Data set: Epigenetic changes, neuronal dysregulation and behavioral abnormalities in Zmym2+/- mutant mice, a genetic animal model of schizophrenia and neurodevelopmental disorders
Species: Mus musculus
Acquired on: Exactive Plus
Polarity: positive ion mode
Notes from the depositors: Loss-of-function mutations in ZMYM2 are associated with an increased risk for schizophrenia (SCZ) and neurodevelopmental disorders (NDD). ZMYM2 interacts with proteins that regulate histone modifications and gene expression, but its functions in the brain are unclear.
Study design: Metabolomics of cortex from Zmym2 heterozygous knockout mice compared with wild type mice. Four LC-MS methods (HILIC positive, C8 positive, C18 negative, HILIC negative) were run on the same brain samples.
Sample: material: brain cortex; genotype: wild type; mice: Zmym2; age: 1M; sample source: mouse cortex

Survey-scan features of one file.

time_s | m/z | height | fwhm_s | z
611 | 773.627 | 8.0e4 | 6 | -
611 | 679.565 | 5.8e5 | 3 | -
611 | 479.483 | 2.4e5 | 5 | 1
611 | 688.625 | 1.2e5 | 3 | 1
611 | 786.683 | 1.2e5 | 7 | -
611 | 890.587 | 1.0e5 | 5 | 1
611 | 683.603 | 7.4e4 | 7 | -
611 | 951.641 | 2.2e5 | 4 | 1
611 | 640.625 | 1.1e5 | 4 | -
611 | 791.638 | 8.5e4 | 7 | -
611 | 646.527 | 8.1e4 | 4 | 1
611 | 631.565 | 3.8e5 | 5 | 1
611 | 811.644 | 8.2e4 | 5 | -
612 | 609.583 | 1.7e5 | 5 | 1
612 | 935.654 | 8.1e4 | 4 | -
612 | 810.640 | 1.6e5 | 5 | -
612 | 772.623 | 1.3e5 | 6 | -
612 | 723.592 | 8.5e4 | 3 | -
613 | 681.579 | 1.1e5 | 3 | -
613 | 864.663 | 1.0e5 | 6 | 1
613 | 826.715 | 3.9e5 | 4 | 1
613 | 822.684 | 1.1e5 | 5 | 1
613 | 852.688 | 8.6e4 | 4 | -
613 | 689.550 | 2.0e5 | 5 | 1
613 | 1074.310 | 7.4e4 | 3 | -
614 | 682.636 | 2.0e5 | 5 | 1
614 | 589.517 | 1.6e5 | 4 | 1
614 | 977.656 | 8.7e4 | 4 | -
614 | 872.640 | 3.5e5 | 5 | 1
614 | 892.679 | 3.4e5 | 4 | 1
614 | 584.563 | 2.8e5 | 4 | 1
614 | 367.322 | 2.1e5 | 5 | 1
614 | 828.650 | 1.4e5 | 4 | 1
614 | 598.579 | 1.0e5 | 4 | -
615 | 650.611 | 1.6e5 | 4 | 1
615 | 894.625 | 7.9e4 | 5 | -
615 | 655.566 | 4.0e5 | 4 | 1
615 | 633.639 | 1.1e5 | 3 | -
615 | 664.626 | 8.6e4 | 4 | -
615 | 671.540 | 8.2e4 | 4 | 1
615 | 688.601 | 1.2e5 | 3 | 1
616 | 657.582 | 1.8e5 | 5 | 1
616 | 832.681 | 1.2e5 | 4 | 1
616 | 793.560 | 1.0e5 | 3 | -
616 | 686.442 | 7.4e4 | 105 | -
616 | 632.636 | 2.0e5 | 4 | -
617 | 522.526 | 3.7e5 | 5 | 1
617 | 505.499 | 1.4e5 | 5 | 1
617 | 536.542 | 9.9e4 | 6 | -
617 | 798.640 | 8.2e4 | 4 | 1
617 | 856.726 | 4.7e5 | 6 | 1
617 | 817.718 | 3.4e5 | 3 | 1
617 | 527.482 | 1.9e5 | 5 | 1
618 | 606.516 | 8.8e4 | 8 | -
618 | 783.610 | 7.8e4 | 4 | -
618 | 600.558 | 3.6e5 | 10 | 1
618 | 605.513 | 2.2e5 | 7 | -
618 | 817.656 | 1.1e5 | 7 | -
618 | 626.574 | 1.0e5 | 10 | 1
618 | 621.488 | 8.0e4 | 7 | -
619 | 782.606 | 1.8e5 | 3 | -
619 | 802.669 | 8.8e4 | 4 | 1
619 | 705.546 | 1.7e5 | 6 | 1
619 | 804.587 | 8.1e4 | 3 | -
619 | 689.571 | 6.1e5 | 7 | 1
619 | 694.636 | 2.7e5 | 4 | 1
619 | 698.631 | 2.7e5 | 7 | 1
619 | 569.435 | 1.3e5 | 109 | -
619 | 715.565 | 7.4e4 | 5 | -
620 | 699.592 | 4.2e5 | 5 | 1
620 | 916.678 | 8.5e4 | 2 | 1
620 | 894.697 | 6.7e5 | 4 | 1
620 | 804.686 | 2.1e5 | 4 | 1
621 | 829.721 | 8.0e4 | 4 | -
621 | 515.482 | 2.0e5 | 6 | -
621 | 493.499 | 1.7e5 | 7 | 1
621 | 685.438 | 1.5e5 | 108 | -
622 | 449.155 | 6.2e5 | 252 | -
622 | 510.526 | 2.6e5 | 7 | -
622 | 808.622 | 2.1e5 | 6 | 1
622 | 561.362 | 1.3e5 | 4 | 1
622 | 828.687 | 1.2e5 | 6 | 1
622 | 524.578 | 1.0e5 | 7 | -
622 | 921.716 | 8.1e4 | 5 | -
623 | 830.700 | 1.8e5 | 5 | 1
623 | 920.714 | 1.6e5 | 4 | -
623 | 511.530 | 8.9e4 | 7 | -
623 | 823.665 | 3.1e5 | 3 | 1
623 | 880.679 | 1.4e5 | 4 | 1
623 | 818.712 | 1.3e5 | 3 | 1
624 | 548.539 | 2.2e5 | 5 | 1
624 | 553.497 | 9.9e4 | 5 | -
624 | 830.603 | 9.1e4 | 6 | -
624 | 840.730 | 1.7e5 | 5 | 1
624 | 723.592 | 8.0e4 | 3 | -
624 | 789.655 | 7.4e4 | 6 | -
625 | 862.713 | 4.2e5 | 3 | 1
625 | 838.716 | 2.8e5 | 5 | -
625 | 843.671 | 1.6e5 | 5 | -
625 | 860.642 | 1.4e5 | 5 | 1
625 | 839.719 | 1.4e5 | 5 | -
626 | 884.713 | 1.1e5 | 4 | 1
626 | 656.585 | 9.0e4 | 31 | -
626 | 749.552 | 8.9e4 | 3 | 1
626 | 946.816 | 1.6e5 | 4 | 1
626 | 744.596 | 1.2e5 | 3 | 1
626 | 923.830 | 8.4e4 | 3 | -
626 | 849.680 | 1.4e5 | 3 | -
627 | 945.812 | 2.3e5 | 4 | -
627 | 354.271 | 8.2e4 | 251 | -
627 | 503.482 | 1.4e5 | 5 | 1
627 | 498.526 | 8.6e4 | 4 | -
627 | 868.680 | 8.1e4 | 5 | 1
628 | 614.574 | 2.2e5 | 22 | -
628 | 813.659 | 1.9e5 | 4 | 1
628 | 450.158 | 1.4e5 | 252 | -
628 | 710.631 | 8.0e4 | 10 | -
629 | 812.656 | 3.1e5 | 5 | -
629 | 615.578 | 1.1e5 | 23 | -
629 | 856.717 | 9.8e4 | 5 | 1
629 | 536.542 | 2.4e5 | 6 | -
629 | 619.529 | 1.6e5 | 10 | -
629 | 633.581 | 1.5e5 | 4 | 1
630 | 541.498 | 1.2e5 | 7 | -
630 | 519.515 | 7.7e4 | 7 | -
630 | 865.677 | 1.5e5 | 3 | 1
632 | 978.573 | 1.2e5 | 3 | -
632 | 979.241 | 1.9e5 | 4 | 1
632 | 979.574 | 1.4e5 | 4 | -
633 | 367.322 | 2.1e5 | 4 | 1
633 | 652.625 | 1.8e5 | 5 | 1
633 | 675.592 | 1.3e5 | 4 | 1
633 | 666.641 | 9.6e4 | 5 | -
633 | 657.581 | 5.7e5 | 4 | 1
633 | 978.906 | 1.4e5 | 5 | 1
633 | 673.555 | 1.1e5 | 3 | 1
633 | 670.636 | 8.0e4 | 5 | -
634 | 659.596 | 2.9e5 | 5 | 1
634 | 830.664 | 2.1e5 | 3 | 1
634 | 654.640 | 9.0e4 | 3 | 1
635 | 979.672 | 2.6e5 | 3 | 1
635 | 369.337 | 1.4e5 | 7 | -
635 | 962.682 | 1.3e5 | 4 | 1
635 | 383.331 | 7.6e4 | 17 | -
635 | 637.614 | 1.6e5 | 4 | 1
635 | 833.586 | 9.0e4 | 4 | 1
636 | 817.613 | 3.2e5 | 4 | 1
636 | 530.500 | 1.3e5 | 5 | -
637 | 524.542 | 6.2e5 | 5 | -
637 | 507.515 | 3.7e5 | 5 | 1
637 | 529.497 | 3.3e5 | 5 | -
637 | 974.760 | 7.8e4 | 4 | 1
637 | 898.728 | 5.5e5 | 5 | 1
638 | 525.545 | 2.0e5 | 5 | -
638 | 545.472 | 8.5e4 | 5 | -
638 | 612.594 | 3.1e5 | 4 | 1
638 | 618.553 | 9.8e4 | 3 | -
638 | 395.353 | 8.0e4 | 8 | -
639 | 683.597 | 1.2e5 | 4 | 1
639 | 617.549 | 2.0e5 | 5 | -
640 | 717.579 | 1.2e5 | 3 | 1
640 | 701.607 | 6.2e5 | 4 | -
640 | 710.668 | 1.0e5 | 4 | 1
640 | 517.497 | 8.3e4 | 6 | 1
640 | 696.652 | 4.0e5 | 4 | 1
641 | 896.638 | 1.2e5 | 5 | 1
641 | 824.659 | 7.9e4 | 5 | 1
641 | 702.611 | 2.9e5 | 4 | 1
641 | 918.619 | 7.8e4 | 3 | 1
641 | 874.656 | 5.3e5 | 5 | 1
641 | 564.573 | 3.2e5 | 5 | -
641 | 788.655 | 1.3e5 | 4 | 1
642 | 533.531 | 3.9e5 | 5 | 1
642 | 555.513 | 5.8e5 | 6 | 1
642 | 571.487 | 1.8e5 | 5 | 1
642 | 733.577 | 1.5e5 | 5 | -
642 | 712.647 | 6.9e5 | 5 | 1
642 | 726.662 | 1.9e5 | 7 | 1
643 | 717.604 | 4.3e5 | 5 | 1
644 | 722.668 | 2.4e5 | 4 | 1
644 | 727.623 | 3.9e5 | 4 | 1
644 | 628.589 | 2.8e5 | 9 | 1
644 | 633.545 | 1.4e5 | 9 | 1
644 | 922.729 | 9.2e4 | 4 | 1
644 | 649.519 | 7.6e4 | 6 | -
644 | 832.717 | 1.0e5 | 4 | 1
644 | 654.604 | 7.5e4 | 10 | 1
644 | 743.597 | 8.8e4 | 3 | 1
644 | 736.683 | 7.7e4 | 4 | -
644 | 1024.776 | 7.5e4 | 4 | 1
645 | 746.702 | 7.6e4 | 6 | 1
646 | 886.728 | 3.1e5 | 4 | 1
646 | 626.610 | 2.0e5 | 9 | -
647 | 1074.792 | 2.4e5 | 3 | 1
648 | 631.565 | 1.3e5 | 8 | 1
648 | 627.613 | 1.0e5 | 8 | -
648 | 751.624 | 9.0e4 | 4 | 1
649 | 543.513 | 2.0e5 | 8 | 1
649 | 581.529 | 1.0e5 | 7 | 1
649 | 577.576 | 9.4e4 | 6 | -
650 | 576.573 | 1.9e5 | 7 | -
650 | 521.531 | 1.6e5 | 8 | 1
650 | 538.558 | 3.1e5 | 9 | 1
650 | 738.662 | 1.7e5 | 7 | -
650 | 743.619 | 1.4e5 | 6 | 1
652 | 739.666 | 8.5e4 | 7 | -
652 | 710.667 | 1.0e5 | 4 | -
652 | 715.623 | 1.5e5 | 4 | 1
653 | 1050.792 | 3.6e5 | 4 | 1
653 | 531.513 | 2.5e5 | 4 | 1
653 | 526.558 | 2.1e5 | 4 | -
653 | 509.531 | 1.0e5 | 4 | 1
653 | 812.658 | 7.5e4 | 4 | -
653 | 731.619 | 7.3e4 | 7 | -
654 | 547.488 | 7.2e4 | 4 | -
654 | 847.666 | 1.2e5 | 6 | -
654 | 527.561 | 9.4e4 | 5 | -
654 | 661.612 | 7.9e4 | 4 | -
654 | 564.573 | 3.4e5 | 7 | -
654 | 643.608 | 9.6e4 | 9 | -
654 | 547.546 | 8.8e4 | 7 | -
655 | 569.528 | 1.7e5 | 7 | 1
655 | 647.560 | 1.5e5 | 10 | -
656 | 842.710 | 1.2e5 | 7 | 1
656 | 642.605 | 1.9e5 | 10 | -
656 | 685.613 | 1.1e5 | 5 | 1
657 | 703.624 | 1.1e5 | 6 | 1
657 | 842.748 | 7.8e4 | 5 | -
657 | 687.627 | 1.2e5 | 5 | -
658 | 900.744 | 3.7e5 | 4 | -
658 | 698.667 | 8.3e4 | 5 | 1
658 | 902.751 | 7.4e4 | 4 | -
658 | 645.580 | 1.8e5 | 7 | 1
658 | 641.629 | 1.3e5 | 8 | -
659 | 901.748 | 2.1e5 | 4 | -
659 | 769.634 | 1.1e5 | 5 | 1
659 | 640.625 | 2.7e5 | 7 | -
659 | 764.678 | 1.3e5 | 6 | 1
659 | 566.624 | 8.2e4 | 10 | 1
660 | 1002.791 | 3.8e5 | 4 | 1
660 | 1076.807 | 1.2e5 | 7 | 1
660 | 753.681 | 8.2e4 | 7 | -
661 | 693.546 | 1.0e5 | 6 | 1
661 | 752.678 | 1.3e5 | 6 | -
661 | 688.590 | 8.4e4 | 6 | -
661 | 757.633 | 1.2e5 | 6 | -
662 | 1026.790 | 1.1e5 | 4 | -
663 | 557.528 | 4.1e5 | 6 | 1
663 | 535.546 | 3.7e5 | 5 | 1
663 | 573.503 | 1.3e5 | 6 | 1
664 | 724.683 | 6.4e5 | 3 | -
664 | 726.690 | 8.8e4 | 3 | -
664 | 745.609 | 1.2e5 | 3 | 1
664 | 873.681 | 7.3e4 | 6 | -
664 | 738.699 | 1.6e5 | 4 | 1
664 | 868.725 | 8.1e4 | 11 | -
664 | 740.678 | 5.8e5 | 5 | 1
664 | 725.686 | 3.2e5 | 4 | -
665 | 745.638 | 3.2e5 | 5 | 1
665 | 856.726 | 1.4e5 | 7 | -
665 | 761.607 | 1.1e5 | 4 | -
665 | 861.681 | 1.1e5 | 7 | 1
665 | 425.400 | 7.2e4 | 8 | -
665 | 1028.807 | 3.3e5 | 4 | 1
665 | 1052.806 | 2.3e5 | 6 | 1
665 | 540.573 | 9.9e4 | 6 | -
666 | 857.728 | 8.9e4 | 8 | -
666 | 545.528 | 9.2e4 | 6 | 1
667 | 583.544 | 3.7e5 | 6 | 1
667 | 600.521 | 8.8e4 | 8 | -
667 | 561.562 | 2.2e5 | 5 | 1
667 | 599.519 | 1.2e5 | 5 | -
668 | 656.620 | 3.2e5 | 7 | 1
668 | 661.576 | 1.3e5 | 7 | -
668 | 853.684 | 1.4e5 | 4 | 1
668 | 978.791 | 1.3e5 | 3 | 1
668 | 755.655 | 9.3e4 | 5 | -
668 | 894.737 | 7.2e4 | 5 | -
669 | 790.694 | 8.7e4 | 5 | 1
669 | 779.697 | 9.7e4 | 6 | -
670 | 778.693 | 1.9e5 | 5 | -
670 | 783.649 | 1.2e5 | 5 | 1
672 | 787.624 | 1.3e5 | 5 | -
672 | 766.693 | 5.1e5 | 5 | 1
672 | 771.649 | 3.3e5 | 5 | 1
673 | 604.604 | 1.9e5 | 5 | 1
673 | 659.596 | 1.7e5 | 8 | 1
673 | 609.560 | 8.0e4 | 5 | -
673 | 566.589 | 4.2e5 | 6 | 1
673 | 654.641 | 3.2e5 | 8 | 1
673 | 571.544 | 2.2e5 | 7 | -
673 | 759.649 | 2.1e5 | 6 | -
673 | 587.519 | 7.9e4 | 7 | -
674 | 896.751 | 6.6e5 | 4 | 1
674 | 754.693 | 3.6e5 | 5 | 1
674 | 760.653 | 1.2e5 | 5 | -
674 | 885.677 | 1.1e5 | 4 | 1
674 | 775.624 | 7.4e4 | 6 | 1
674 | 1004.807 | 2.4e5 | 7 | -
674 | 421.322 | 1.5e5 | 245 | -
674 | 331.340 | 1.2e5 | 75 | -
675 | 549.562 | 2.1e5 | 6 | -
675 | 572.547 | 9.9e4 | 6 | -
675 | 870.741 | 2.2e5 | 9 | 1
675 | 875.696 | 1.7e5 | 8 | 1
675 | 1005.810 | 1.6e5 | 6 | 1
676 | 911.258 | 8.7e4 | 4 | -
676 | 891.670 | 7.6e4 | 6 | -
677 | 1078.822 | 2.1e5 | 7 | 1
677 | 670.636 | 1.5e5 | 8 | 1
677 | 654.379 | 7.6e4 | 62 | -
677 | 804.710 | 9.6e4 | 6 | 1
678 | 559.544 | 1.4e5 | 5 | 1
678 | 554.589 | 1.6e5 | 5 | 1
678 | 302.306 | 1.4e5 | 77 | -
678 | 597.560 | 1.2e5 | 6 | -
678 | 592.604 | 2.8e5 | 7 | -
679 | 1030.823 | 4.0e5 | 5 | 1
679 | 892.719 | 8.2e4 | 3 | -
679 | 792.709 | 4.8e5 | 5 | 1
679 | 797.665 | 3.8e5 | 5 | 1
680 | 813.636 | 1.1e5 | 5 | 1
680 | 442.302 | 3.1e5 | 245 | -
680 | 358.369 | 2.8e5 | 123 | 1
681 | 414.322 | 1.5e5 | 60 | -
681 | 286.311 | 9.0e4 | 72 | -
681 | 785.665 | 3.9e5 | 5 | 1
681 | 801.638 | 1.4e5 | 5 | 1
681 | 780.709 | 5.5e5 | 5 | 1
682 | 1054.822 | 2.8e5 | 3 | 1
682 | 721.577 | 1.1e5 | 5 | 1
682 | 330.337 | 5.1e5 | 87 | -
682 | 668.657 | 2.0e5 | 7 | 1
682 | 370.295 | 1.1e5 | 47 | -
682 | 673.611 | 1.0e5 | 7 | 1
683 | 716.622 | 1.4e5 | 5 | 1
683 | 546.402 | 1.1e5 | 43 | -
683 | 458.276 | 7.8e4 | 164 | -
684 | 773.665 | 5.9e5 | 5 | 1
684 | 789.640 | 2.2e5 | 4 | 1
684 | 590.428 | 7.4e4 | 68 | -
685 | 761.589 | 1.7e5 | 1 | -
685 | 1056.836 | 1.7e5 | 7 | 1
685 | 782.572 | 1.0e5 | 3 | -
686 | 1060.876 | 9.9e4 | 4 | 1
686 | 684.652 | 9.8e4 | 17 | 1
687 | 338.342 | 7.6e5 | 297 | -
687 | 580.604 | 4.9e5 | 8 | 1
687 | 585.560 | 2.9e5 | 5 | 1
687 | 563.577 | 2.1e5 | 6 | 1
687 | 818.725 | 2.9e5 | 5 | 1
687 | 458.349 | 1.7e5 | 72 | 1
687 | 601.534 | 8.3e4 | 5 | 1
687 | 868.739 | 7.2e4 | 4 | 1
687 | 823.681 | 1.7e5 | 5 | 1
687 | 1006.823 | 3.4e5 | 4 | 1
689 | 811.680 | 3.6e5 | 5 | 1
689 | 606.620 | 6.4e5 | 5 | 1
689 | 806.725 | 5.4e5 | 6 | 1
689 | 611.575 | 2.9e5 | 5 | 1
689 | 620.635 | 2.0e5 | 4 | 1
689 | 898.773 | 1.5e5 | 13 | 1
689 | 827.654 | 1.4e5 | 5 | 1
689 | 589.593 | 1.3e5 | 5 | 1
689 | 568.604 | 1.1e5 | 6 | 1
689 | 903.728 | 1.1e5 | 12 | 1
689 | 573.559 | 9.4e4 | 6 | -
689 | 627.550 | 9.2e4 | 5 | -
690 | 628.553 | 7.7e4 | 9 | -
690 | 973.727 | 4.6e5 | 3 | 1
690 | 982.788 | 1.7e5 | 3 | 1
691 | 989.702 | 2.1e5 | 3 | 1
691 | 815.654 | 2.9e5 | 5 | 1
691 | 451.362 | 3.1e5 | 256 | -
692 | 502.375 | 1.3e5 | 55 | -
693 | 787.680 | 5.9e5 | 5 | 1
693 | 682.672 | 2.3e5 | 6 | 1
693 | 803.654 | 2.2e5 | 4 | 1
693 | 894.757 | 1.8e5 | 4 | 1
693 | 899.711 | 1.2e5 | 4 | 1
693 | 608.671 | 9.2e4 | 7 | 1
693 | 687.627 | 1.3e5 | 6 | -
693 | 1032.838 | 4.0e5 | 4 | 1
694 | 632.635 | 8.0e4 | 9 | 1
695 | 949.727 | 2.7e5 | 3 | 1
695 | 944.772 | 4.9e5 | 3 | 1
695 | 994.787 | 1.1e5 | 3 | 1
696 | 965.702 | 1.4e5 | 3 | 1
696 | 832.741 | 1.9e5 | 6 | 1
696 | 896.771 | 1.8e5 | 4 | 1
696 | 958.787 | 1.0e5 | 3 | 1
696 | 902.731 | 7.9e4 | 3 | -
696 | 837.696 | 1.0e5 | 6 | 1
697 | 599.575 | 1.5e5 | 7 | 1
697 | 594.621 | 3.5e5 | 7 | -
697 | 920.773 | 2.3e5 | 6 | 1
697 | 925.728 | 1.3e5 | 6 | 1
698 | 577.593 | 1.3e5 | 6 | -
698 | 595.624 | 1.6e5 | 7 | -
698 | 825.696 | 7.2e5 | 5 | 1
